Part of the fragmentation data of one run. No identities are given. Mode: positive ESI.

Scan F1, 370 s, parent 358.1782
277.135,100
293.049,56
133.102,51
203.022,47
163.148,45
133.066,38
237.065,35
287.031,34
311.060,33
156.037,32
228.057,32
279.071,31
317.181,31
196.114,31

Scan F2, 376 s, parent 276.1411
131.001,100
203.025,33
233.025,30
65.991,27
234.953,27
195.106,26
217.038,26
115.968,24
117.024,24
156.034,22
98.977,21
113.026,21
132.043,21
162.092,21

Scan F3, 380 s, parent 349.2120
191.013,100
209.084,96
156.036,94
97.102,93
108.092,93
96.066,91
122.068,91
166.082,89
104.051,87
253.065,87
112.992,85
119.087,85
145.096,85
150.106,85

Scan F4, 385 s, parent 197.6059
165.087,100
168.080,89
159.072,59
140.962,57
174.972,55
156.077,49
147.077,43
177.084,35
163.079,34
186.085,33
164.983,32
119.085,30
149.147,30
162.993,30

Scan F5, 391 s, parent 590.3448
531.250,100
587.318,68
588.315,65
532.258,40
146.982,37
104.107,34
293.057,30
533.246,30
317.130,26
310.106,25
439.135,25
270.880,24
393.178,23
231.138,23

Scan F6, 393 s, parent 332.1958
177.026,100
296.330,52
123.081,49
167.109,46
119.089,40
196.973,39
193.104,39
228.742,39
248.877,37
223.133,36
313.339,36
233.085,35
234.089,35
167.146,35

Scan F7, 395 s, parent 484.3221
98.983,100
155.010,67
423.225,41
186.014,35
242.284,35
339.200,34
104.108,32
197.113,30
243.282,30
184.017,29
113.136,28
305.135,27
237.113,26
400.255,26

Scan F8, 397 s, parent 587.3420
242.289,100
459.242,79
306.207,71
348.111,67
425.265,62
275.158,61
313.247,61
235.131,60
459.353,60
239.094,59
251.194,59
279.154,59
356.689,59
111.086,57

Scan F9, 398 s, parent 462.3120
419.251,100
417.234,69
176.993,51
339.285,50
420.262,48
145.999,31
340.292,26
119.089,25
401.247,24
290.144,21
399.225,21
343.257,21
265.113,19
379.204,18

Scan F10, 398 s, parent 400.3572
145.094,100
296.287,98
282.159,92
144.101,82
283.268,67
183.127,66
227.129,60
135.081,54
174.999,54
340.202,54
132.100,53
146.881,53
323.965,53
303.150,52

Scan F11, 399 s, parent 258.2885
136.930,100
118.918,58
175.957,39
172.956,36
194.995,31
166.080,30
197.141,28
110.060,24
167.082,24
200.999,24
157.017,24
98.975,23
105.073,23
183.066,23

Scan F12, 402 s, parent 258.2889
118.920,100
136.931,97
154.938,59
180.956,57
104.107,54
184.075,40
162.946,38
192.960,35
135.920,33
112.990,32
198.964,29
256.208,29
93.085,24
91.936,20

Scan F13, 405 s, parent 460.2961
342.262,100
230.137,86
286.200,84
176.991,74
417.232,43
174.076,33
104.105,28
287.201,25
285.129,25
343.267,24
337.268,22
162.950,20
140.143,19
249.129,18

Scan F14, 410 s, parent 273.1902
104.105,100
184.075,82
271.220,79
159.055,65
212.996,50
150.050,48
178.091,45
271.309,45
248.956,40
167.017,40
105.110,39
182.974,39
183.098,39
267.721,39

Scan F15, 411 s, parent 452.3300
280.298,100
281.306,25
298.311,22
159.114,16
450.288,15
216.974,13
187.975,12
248.956,12
207.074,12
350.123,12
252.128,11
167.064,11
135.081,11
191.139,11

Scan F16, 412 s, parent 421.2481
419.274,100
146.985,67
419.186,57
321.146,42
249.110,39
135.090,37
221.054,37
247.100,37
369.241,37
107.049,35
141.089,35
179.102,35
270.975,35
241.179,34

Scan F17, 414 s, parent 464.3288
292.299,100
293.303,58
390.274,48
310.309,35
232.128,26
311.311,20
419.172,20
340.143,17
92.070,16
431.205,16
129.070,15
218.963,15
462.280,15
227.218,15

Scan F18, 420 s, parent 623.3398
283.017,100
341.305,72
270.314,36
443.255,32
271.329,30
265.009,24
461.263,20
621.406,19
342.308,16
605.285,13
203.013,12
285.283,11
300.228,11
353.260,11

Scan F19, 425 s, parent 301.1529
136.930,100
118.919,70
184.082,39
104.106,37
210.967,35
131.041,29
147.117,25
192.955,25
113.083,25
182.118,25
158.196,24
208.069,24
259.183,23
204.172,21

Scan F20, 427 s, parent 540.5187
270.315,100
271.316,20
381.206,11
95.095,10
323.743,10
52.034,9
481.272,9
419.180,9
414.807,9
375.434,8
104.107,8
291.227,8
331.155,8
361.221,7

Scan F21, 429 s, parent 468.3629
294.316,100
295.320,32
312.325,32
98.984,22
465.301,22
184.071,19
173.028,16
313.329,12
225.081,12
449.159,11
134.065,11
293.128,11
466.328,11
161.070,11

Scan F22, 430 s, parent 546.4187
487.277,100
461.264,85
104.105,48
443.258,45
341.304,41
488.286,33
177.112,32
207.997,29
133.086,28
342.308,25
462.265,24
247.207,21
120.967,21
363.218,20

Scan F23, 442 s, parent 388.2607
386.296,100
385.292,65
176.103,52
276.122,28
105.111,26
148.077,16
388.262,16
142.070,15
165.168,15
386.341,15
328.226,14
149.027,14
264.905,14
385.331,14

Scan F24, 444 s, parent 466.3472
294.315,100
295.321,32
312.324,23
184.075,19
446.340,14
313.325,13
158.078,13
134.038,12
166.000,12
463.299,12
155.011,11
189.169,11
104.108,11
287.314,11

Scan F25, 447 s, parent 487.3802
307.702,100
225.075,98
341.039,81
413.291,80
117.017,77
257.104,77
470.278,77
145.996,74
185.131,74
301.170,72
161.108,69
207.063,69
191.106,68
275.293,68

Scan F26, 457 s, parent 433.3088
184.076,100
433.309,91
319.236,73
221.077,70
377.222,67
241.096,64
320.231,63
343.160,63
348.278,62
360.262,60
363.241,58
395.459,57
140.964,56
312.142,56

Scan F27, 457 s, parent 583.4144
302.211,100
581.420,60
341.178,58
580.393,53
303.218,53
302.748,41
215.140,39
101.080,38
133.095,38
431.317,37
237.208,36
318.220,36
337.217,36
359.197,36

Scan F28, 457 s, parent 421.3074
419.279,100
309.328,38
147.052,37
181.121,37
355.279,37
309.234,36
414.289,36
332.954,35
219.190,33
377.288,33
107.084,33
396.220,33
266.174,32
378.062,32

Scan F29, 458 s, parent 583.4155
302.208,100
149.098,57
485.287,51
580.356,44
175.133,35
295.156,34
293.135,33
389.246,32
549.735,32
267.119,31
281.173,31
478.288,30
362.141,30
306.200,29

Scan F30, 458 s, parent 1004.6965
374.303,100
375.306,35
377.229,30
376.313,28
375.253,20
371.271,19
376.249,17
653.345,14
377.292,12
669.329,10
379.254,7
264.164,7
609.365,7
373.812,7

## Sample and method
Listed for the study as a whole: Acropora, Porites
Instrument: maXis
Method: maXis qTOF positive mode
Transect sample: B
Setting: Starbuck island
Extract: 70% methanol
Material: coral or algae tissue disc
Title: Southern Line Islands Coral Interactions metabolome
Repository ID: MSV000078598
